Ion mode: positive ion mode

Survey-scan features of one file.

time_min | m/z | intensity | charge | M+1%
0.96 | 1139.218 | 5.5e1 | - | -
0.96 | 805.179 | 3.7e1 | - | -
0.96 | 837.127 | 4.8e1 | - | -
0.96 | 380.792 | 1.6e1 | - | -
0.97 | 859.111 | 6.9e1 | - | -
0.97 | 455.014 | 4.1e1 | - | -
0.97 | 843.135 | 2.7e1 | - | -
0.97 | 203.054 | 1.2e1 | - | -
0.98 | 229.153 | 3.0e1 | - | -
0.98 | 219.020 | 2.1e1 | - | -
0.99 | 277.025 | 7.4e1 | - | -
0.99 | 897.057 | 4.1e1 | - | -
1.00 | 384.072 | 4.8e1 | - | -
1.00 | 210.937 | 4.2e1 | - | -
1.00 | 652.899 | 1.6e1 | - | -
1.01 | 860.123 | 2.3e1 | - | -
1.01 | 591.005 | 2.1e1 | - | -
1.01 | 258.108 | 1.6e1 | - | -
1.02 | 495.023 | 2.9e1 | - | -
1.02 | 530.047 | 1.5e1 | - | -
1.03 | 495.008 | 3.0e1 | - | -
1.06 | 369.002 | 1.8e1 | - | -
1.07 | 396.025 | 3.0e1 | - | -
1.07 | 613.151 | 1.7e1 | - | -
1.07 | 134.043 | 1.6e1 | - | -
1.07 | 175.122 | 1.3e1 | - | -
1.07 | 265.010 | 1.2e1 | - | -
1.09 | 205.950 | 2.2e1 | - | -
1.09 | 157.008 | 1.8e1 | - | -
1.09 | 128.952 | 1.3e1 | - | -
1.09 | 285.922 | 1.1e1 | - | -
1.10 | 280.943 | 2.8e1 | - | -
1.10 | 291.021 | 2.3e1 | - | -
1.12 | 230.989 | 1.2e1 | - | -
1.12 | 322.968 | 4.7e1 | - | -
1.12 | 125.023 | 1.7e1 | - | -
1.13 | 148.061 | 5.5e1 | - | -
1.13 | 543.117 | 4.0e1 | - | -
1.13 | 321.958 | 3.2e1 | - | -
1.13 | 347.970 | 1.6e1 | - | -
1.14 | 169.011 | 5.3e1 | - | -
1.14 | 227.013 | 3.1e1 | - | -
1.14 | 243.996 | 2.2e1 | - | -
1.16 | 113.021 | 1.7e1 | - | -
1.16 | 113.968 | 1.6e1 | - | -
1.18 | 148.057 | 4.9e1 | - | -
1.19 | 263.014 | 6.6e1 | - | -
1.19 | 325.033 | 3.4e1 | - | -
1.19 | 419.983 | 1.1e1 | - | -
1.20 | 275.995 | 2.5e1 | - | -
1.23 | 147.072 | 2.1e1 | - | -
1.23 | 128.950 | 1.7e1 | - | -
1.25 | 130.962 | 1.3e1 | - | -
1.27 | 396.032 | 1.8e1 | - | -
1.27 | 127.039 | 1.7e1 | - | -
1.27 | 128.074 | 1.4e1 | - | -
1.28 | 152.056 | 4.1e1 | - | -
1.28 | 433.025 | 1.2e1 | - | -
1.30 | 158.959 | 2.3e1 | - | -
1.31 | 146.091 | 6.7e1 | - | -
1.31 | 308.088 | 4.3e1 | - | -
1.31 | 136.062 | 3.9e1 | - | -
1.31 | 242.555 | 2.0e1 | - | -
1.31 | 157.013 | 1.5e1 | - | -
1.32 | 161.090 | 7.3e1 | - | -
1.32 | 124.037 | 2.2e1 | - | -
1.33 | 113.964 | 2.1e1 | - | -
1.34 | 130.966 | 2.5e1 | - | -
1.35 | 185.004 | 6.0e1 | - | -
1.38 | 145.013 | 2.1e1 | - | -
1.39 | 113.959 | 1.7e1 | - | -
1.39 | 391.957 | 1.5e1 | - | -
1.40 | 185.009 | 5.3e1 | - | -
1.40 | 287.972 | 2.4e1 | - | -
1.40 | 134.036 | 1.3e1 | - | -
1.40 | 269.966 | 3.9e1 | - | -
1.40 | 141.958 | 3.4e1 | - | -
1.40 | 148.060 | 2.3e1 | - | -
1.40 | 417.946 | 2.1e1 | - | -
1.40 | 268.956 | 1.7e1 | - | -
1.40 | 314.974 | 1.7e1 | - | -
1.41 | 175.021 | 5.0e1 | - | -
1.41 | 453.963 | 3.2e1 | - | -
1.42 | 104.053 | 4.5e1 | - | -
1.42 | 299.959 | 1.2e1 | - | -
1.45 | 123.005 | 1.5e1 | - | -
1.46 | 431.953 | 3.7e1 | - | -
1.48 | 228.047 | 3.0e1 | - | -
1.48 | 244.985 | 2.4e1 | - | -
1.48 | 104.109 | 1.6e1 | - | -
1.48 | 147.073 | 1.2e1 | - | -
1.50 | 462.974 | 5.7e1 | - | -
1.50 | 222.063 | 4.9e1 | - | -
1.50 | 141.017 | 4.5e1 | - | -
1.50 | 148.062 | 1.6e1 | - | -
1.50 | 128.948 | 1.3e1 | - | -
1.51 | 227.013 | 7.3e1 | - | -
1.51 | 450.980 | 5.8e1 | - | -
1.51 | 125.023 | 4.7e1 | - | -
1.51 | 405.981 | 3.9e1 | - | -
1.51 | 452.984 | 2.4e1 | - | -
1.51 | 461.981 | 2.3e1 | - | -
1.51 | 434.999 | 1.5e1 | - | -
1.51 | 113.022 | 6.7e1 | - | -
1.51 | 193.028 | 1.4e1 | - | -
1.52 | 682.911 | 1.6e1 | - | -
1.53 | 147.077 | 1.5e1 | - | -
1.53 | 187.106 | 1.4e1 | - | -
1.54 | 230.988 | 6.0e1 | - | -
1.54 | 147.028 | 4.2e1 | - | -
1.54 | 263.956 | 3.3e1 | - | -
1.55 | 440.978 | 7.5e1 | - | -
1.55 | 111.007 | 7.3e1 | - | -
1.55 | 215.017 | 5.3e1 | - | -
1.55 | 407.032 | 3.1e1 | - | -
1.55 | 420.973 | 2.6e1 | - | -
1.55 | 307.077 | 2.2e1 | - | -
1.55 | 104.102 | 1.2e1 | - | -
1.56 | 157.012 | 5.9e1 | - | -
1.56 | 335.943 | 3.1e1 | - | -
1.56 | 175.025 | 2.7e1 | - | -
1.56 | 189.030 | 1.6e1 | - | -
1.58 | 277.034 | 1.5e1 | - | -
1.62 | 169.009 | 1.5e1 | - | -
1.62 | 128.952 | 3.5e1 | - | -
1.62 | 158.963 | 3.3e1 | - | -
1.65 | 338.091 | 2.1e1 | - | -
1.67 | 673.187 | 2.4e1 | - | -
1.67 | 129.021 | 2.4e1 | - | -
1.69 | 348.069 | 2.8e1 | - | -
1.72 | 143.032 | 1.3e1 | - | -
1.73 | 130.964 | 2.2e1 | - | -
1.73 | 111.006 | 1.1e1 | - | -
1.75 | 139.005 | 2.3e1 | - | -
1.76 | 185.005 | 1.3e1 | - | -
1.77 | 121.064 | 2.9e1 | - | -
1.77 | 292.129 | 2.8e1 | - | -
1.77 | 128.954 | 2.2e1 | - | -
1.77 | 127.034 | 1.8e1 | - | -
1.77 | 170.079 | 1.5e1 | - | -
1.78 | 141.957 | 5.0e1 | - | -
1.78 | 696.078 | 4.0e1 | 1 | 58
1.78 | 538.123 | 3.9e1 | - | -
1.78 | 152.061 | 1.5e1 | - | -
1.79 | 158.961 | 5.4e1 | - | -
1.79 | 696.063 | 3.2e1 | - | -
1.79 | 515.116 | 2.8e1 | - | -
1.79 | 313.569 | 2.7e1 | - | -
1.79 | 308.094 | 1.7e1 | - | -
1.81 | 130.968 | 2.4e1 | - | -
1.82 | 219.136 | 1.7e1 | - | -
1.83 | 113.033 | 7.3e1 | - | -
1.83 | 229.151 | 4.0e1 | - | -
1.87 | 119.048 | 5.6e1 | - | -
1.87 | 667.066 | 4.0e1 | - | -
1.87 | 298.565 | 2.8e1 | - | -
1.87 | 213.981 | 2.5e1 | - | -
1.87 | 275.567 | 2.1e1 | - | -
1.87 | 524.185 | 1.6e1 | - | -
1.88 | 219.132 | 5.1e1 | - | -
1.88 | 189.956 | 4.3e1 | - | -
1.88 | 485.114 | 3.5e1 | - | -
1.88 | 152.056 | 3.2e1 | - | -
1.89 | 290.974 | 4.8e1 | - | -
1.89 | 217.952 | 3.4e1 | - | -
1.89 | 486.103 | 1.6e1 | - | -
1.89 | 290.126 | 1.5e1 | - | -
1.92 | 158.963 | 4.3e1 | - | -
1.92 | 130.965 | 2.9e1 | - | -
1.93 | 169.009 | 3.4e1 | - | -
1.95 | 462.242 | 2.7e1 | - | -
1.96 | 260.160 | 5.1e1 | - | -
1.97 | 121.066 | 2.4e1 | - | -
2.02 | 288.202 | 2.6e1 | - | -
2.02 | 780.306 | 1.6e1 | - | -
2.03 | 258.146 | 3.3e1 | - | -
2.04 | 284.097 | 7.5e1 | - | -
2.05 | 133.104 | 7.4e1 | - | -
2.08 | 158.961 | 6.8e1 | - | -
2.09 | 322.080 | 1.2e1 | - | -
2.09 | 112.957 | 1.1e1 | - | -
2.10 | 141.957 | 4.7e1 | - | -
2.12 | 171.028 | 1.6e1 | - | -
2.14 | 115.959 | 1.1e1 | - | -
2.15 | 128.950 | 3.9e1 | - | -
2.15 | 422.114 | 2.1e1 | - | -
2.18 | 481.113 | 3.3e1 | - | -
2.18 | 478.110 | 2.9e1 | - | -
2.22 | 186.955 | 2.7e1 | - | -
2.22 | 114.965 | 1.1e1 | - | -
2.23 | 130.965 | 4.5e1 | - | -
2.25 | 128.948 | 3.7e1 | - | -
2.27 | 203.137 | 7.2e1 | - | -
2.27 | 160.073 | 6.2e1 | - | -
2.27 | 335.126 | 3.6e1 | - | -
2.27 | 296.120 | 3.6e1 | - | -
2.27 | 239.102 | 2.1e1 | - | -
2.30 | 113.966 | 4.3e1 | - | -
2.30 | 141.057 | 1.2e1 | - | -
2.31 | 540.121 | 1.3e1 | - | -
2.32 | 189.120 | 5.8e1 | - | -
2.32 | 186.956 | 2.5e1 | - | -
2.33 | 141.958 | 3.8e1 | - | -
2.33 | 128.952 | 4.0e1 | - | -
2.34 | 286.147 | 1.9e1 | - | -
2.35 | 203.051 | 2.5e1 | - | -
2.36 | 179.045 | 2.2e1 | - | -
2.38 | 114.970 | 1.5e1 | - | -
2.39 | 243.044 | 2.1e1 | - | -
2.41 | 171.022 | 1.4e1 | - | -
2.42 | 305.118 | 5.7e1 | - | -
2.44 | 169.050 | 2.8e1 | - | -
2.44 | 187.058 | 2.4e1 | - | -
2.45 | 215.136 | 2.2e1 | - | -
2.46 | 157.999 | 1.2e1 | - | -
2.47 | 141.958 | 4.0e1 | - | -
2.50 | 286.174 | 3.5e1 | - | -
2.50 | 116.069 | 2.0e1 | - | -
2.51 | 247.960 | 1.8e1 | - | -
2.54 | 107.045 | 1.9e1 | - | -
2.55 | 131.049 | 7.4e1 | 1 | 14
2.55 | 149.059 | 4.7e1 | - | -
2.55 | 103.053 | 4.4e1 | - | -
2.59 | 137.059 | 5.4e1 | - | -
2.59 | 745.357 | 2.4e1 | - | -
2.59 | 338.101 | 2.3e1 | - | -
2.60 | 186.956 | 2.9e1 | - | -
2.60 | 128.950 | 4.4e1 | - | -
2.62 | 295.128 | 4.2e1 | - | -
2.65 | 369.996 | 5.0e1 | - | -
2.67 | 186.961 | 2.5e1 | - | -
2.68 | 158.962 | 7.4e1 | - | -
2.69 | 114.970 | 1.3e1 | - | -
2.71 | 308.090 | 6.5e1 | - | -
2.71 | 128.953 | 3.8e1 | - | -
2.71 | 221.117 | 3.3e1 | - | -
2.73 | 173.129 | 2.2e1 | - | -
2.73 | 286.176 | 1.3e1 | - | -
2.75 | 111.019 | 1.7e1 | - | -
2.78 | 517.220 | 1.5e1 | - | -
2.79 | 243.131 | 2.6e1 | - | -
2.79 | 145.929 | 1.6e1 | - | -
2.80 | 141.959 | 3.8e1 | - | -
2.85 | 132.100 | 2.8e1 | - | -
2.85 | 111.018 | 2.0e1 | - | -
2.86 | 233.148 | 7.3e1 | - | -
2.87 | 143.117 | 1.2e1 | - | -
2.89 | 231.173 | 4.2e1 | - | -
2.89 | 235.147 | 3.8e1 | - | -
2.90 | 186.954 | 2.5e1 | - | -
2.90 | 115.963 | 1.1e1 | - | -
2.91 | 157.999 | 1.4e1 | - | -
2.93 | 135.100 | 2.9e1 | - | -
2.93 | 247.121 | 2.3e1 | - | -
2.94 | 113.966 | 5.3e1 | - | -
2.98 | 235.057 | 1.3e1 | - | -
2.98 | 359.238 | 1.2e1 | - | -
2.99 | 128.952 | 5.2e1 | - | -
2.99 | 186.954 | 3.1e1 | - | -
3.00 | 112.960 | 1.3e1 | - | -
3.01 | 114.968 | 1.2e1 | - | -
3.03 | 261.124 | 1.2e1 | - | -
3.07 | 117.933 | 1.2e1 | - | -
3.07 | 169.994 | 1.1e1 | - | -
3.09 | 253.118 | 4.2e1 | - | -
3.09 | 145.925 | 1.4e1 | - | -
3.11 | 229.151 | 6.1e1 | - | -
3.12 | 157.081 | 2.9e1 | - | -
3.12 | 158.001 | 1.7e1 | - | -
3.12 | 135.098 | 1.3e1 | - | -
3.12 | 348.171 | 1.3e1 | - | -
3.13 | 265.155 | 3.1e1 | - | -
3.15 | 113.963 | 5.7e1 | - | -
3.15 | 229.157 | 4.5e1 | - | -
3.17 | 186.954 | 2.8e1 | - | -
3.20 | 146.059 | 5.1e1 | - | -
3.20 | 141.958 | 4.3e1 | - | -
3.20 | 192.066 | 2.2e1 | - | -
3.21 | 158.005 | 1.3e1 | - | -
3.22 | 443.014 | 1.7e1 | - | -
3.23 | 307.161 | 5.4e1 | - | -
3.24 | 307.168 | 6.2e1 | - | -
3.24 | 145.929 | 1.3e1 | - | -
3.25 | 599.155 | 2.4e1 | - | -
3.25 | 530.259 | 1.1e1 | - | -
3.26 | 743.189 | 1.8e1 | - | -
3.28 | 727.199 | 3.5e1 | - | -
3.31 | 113.965 | 4.9e1 | - | -
3.31 | 277.114 | 3.4e1 | - | -
3.31 | 171.058 | 1.3e1 | - | -
3.31 | 115.963 | 1.1e1 | - | -
3.33 | 111.017 | 2.4e1 | - | -
3.35 | 757.207 | 7.1e1 | 1 | 41
3.35 | 113.961 | 4.7e1 | - | -
3.37 | 599.150 | 4.2e1 | - | -
3.38 | 581.145 | 2.9e1 | - | -
3.42 | 113.964 | 5.2e1 | - | -
3.42 | 147.043 | 3.7e1 | - | -
3.44 | 158.001 | 2.0e1 | - | -
3.45 | 130.966 | 5.0e1 | - | -
3.45 | 111.019 | 3.1e1 | - | -
3.45 | 145.930 | 1.4e1 | - | -
3.46 | 147.039 | 3.6e1 | - | -
3.47 | 159.964 | 1.3e1 | - | -
3.48 | 186.955 | 3.3e1 | - | -
3.48 | 111.983 | 1.6e1 | - | -
3.50 | 156.968 | 1.4e1 | - | -
3.51 | 113.962 | 4.6e1 | - | -
3.51 | 627.153 | 1.6e1 | - | -
3.52 | 141.959 | 3.8e1 | - | -
3.53 | 186.958 | 2.8e1 | - | -
3.55 | 141.963 | 3.2e1 | - | -
3.55 | 457.110 | 2.4e1 | - | -
3.56 | 163.093 | 2.3e1 | - | -
3.56 | 117.093 | 2.1e1 | - | -
3.56 | 112.011 | 1.3e1 | - | -
3.58 | 328.203 | 1.2e1 | - | -
3.59 | 145.934 | 1.4e1 | - | -
3.60 | 1214.190 | 5.9e1 | - | -
3.60 | 680.061 | 4.4e1 | - | -
3.60 | 635.067 | 4.2e1 | - | -
3.61 | 608.099 | 7.3e1 | 2 | 57
3.61 | 607.599 | 5.0e1 | - | -
3.64 | 158.005 | 1.6e1 | - | -
3.64 | 436.170 | 3.6e1 | - | -
3.64 | 115.964 | 1.1e1 | - | -
3.66 | 177.051 | 6.7e1 | - | -
3.66 | 141.958 | 3.7e1 | 1 | 16
3.66 | 186.959 | 3.1e1 | - | -
3.66 | 727.202 | 3.0e1 | - | -
3.68 | 130.963 | 3.7e1 | - | -
3.70 | 114.969 | 1.3e1 | - | -
3.72 | 743.194 | 5.3e1 | - | -
3.72 | 186.953 | 3.5e1 | - | -
3.72 | 145.930 | 1.4e1 | - | -
3.73 | 128.952 | 4.8e1 | - | -
3.73 | 402.173 | 1.4e1 | - | -
3.75 | 668.341 | 1.7e1 | - | -
3.75 | 114.972 | 1.2e1 | - | -
3.78 | 112.013 | 1.1e1 | - | -
3.79 | 607.600 | 7.0e1 | - | -
3.79 | 597.145 | 6.4e1 | - | -
3.80 | 635.065 | 5.7e1 | - | -
3.80 | 681.061 | 5.4e1 | - | -
3.80 | 1183.267 | 5.3e1 | - | -
3.81 | 680.066 | 7.3e1 | - | -
3.81 | 614.139 | 5.6e1 | - | -
3.81 | 584.535 | 5.0e1 | - | -
3.81 | 609.106 | 5.0e1 | - | -
3.81 | 580.766 | 2.5e1 | - | -
3.81 | 682.081 | 2.2e1 | - | -
3.81 | 565.130 | 1.3e1 | - | -
3.81 | 338.543 | 3.3e1 | - | -
3.82 | 924.639 | 2.6e1 | - | -
3.82 | 587.731 | 1.2e1 | - | -
3.86 | 579.124 | 6.4e1 | - | -
3.86 | 406.161 | 5.3e1 | - | -
3.86 | 608.598 | 4.2e1 | - | -
3.86 | 338.548 | 3.4e1 | - | -
3.86 | 584.549 | 3.2e1 | - | -
3.86 | 158.005 | 1.6e1 | - | -
3.86 | 585.169 | 4.9e1 | - | -
3.86 | 564.140 | 4.9e1 | - | -
3.86 | 1163.283 | 4.6e1 | - | -
3.86 | 1742.435 | 3.9e1 | - | -
3.87 | 600.098 | 5.1e1 | - | -
3.87 | 600.614 | 2.6e1 | - | -
3.88 | 1146.294 | 6.3e1 | - | -
3.88 | 599.597 | 2.7e1 | - | -
3.88 | 1147.280 | 2.0e1 | - | -
3.89 | 1130.287 | 3.6e1 | - | -
3.89 | 1200.238 | 1.5e1 | - | -
3.92 | 411.189 | 2.4e1 | - | -
3.92 | 649.111 | 3.4e1 | - | -
3.92 | 626.134 | 1.6e1 | - | -
3.93 | 1831.438 | 5.9e1 | - | -
3.93 | 627.150 | 5.5e1 | - | -
3.93 | 1243.288 | 4.6e1 | - | -
3.93 | 545.028 | 3.1e1 | - | -
3.93 | 1244.258 | 2.4e1 | - | -
3.93 | 1886.344 | 2.2e1 | - | -
3.93 | 617.128 | 1.2e1 | - | -
3.94 | 515.130 | 6.1e1 | - | -
3.94 | 333.040 | 2.8e1 | - | -
3.94 | 662.064 | 2.1e1 | - | -
3.94 | 186.957 | 1.9e1 | - | -
3.99 | 175.147 | 5.2e1 | - | -
3.99 | 557.261 | 2.5e1 | - | -
4.01 | 186.956 | 3.3e1 | - | -
4.03 | 111.018 | 2.8e1 | - | -
4.03 | 640.278 | 1.4e1 | - | -
4.03 | 141.958 | 3.5e1 | - | -
4.04 | 653.304 | 5.9e1 | - | -
4.05 | 664.065 | 6.6e1 | - | -
4.05 | 584.130 | 2.8e1 | - | -
4.06 | 619.065 | 6.9e1 | - | -
4.06 | 665.067 | 6.8e1 | - | -
4.06 | 1747.357 | 6.5e1 | - | -
4.06 | 1184.208 | 5.5e1 | - | -
4.06 | 593.119 | 3.4e1 | - | -
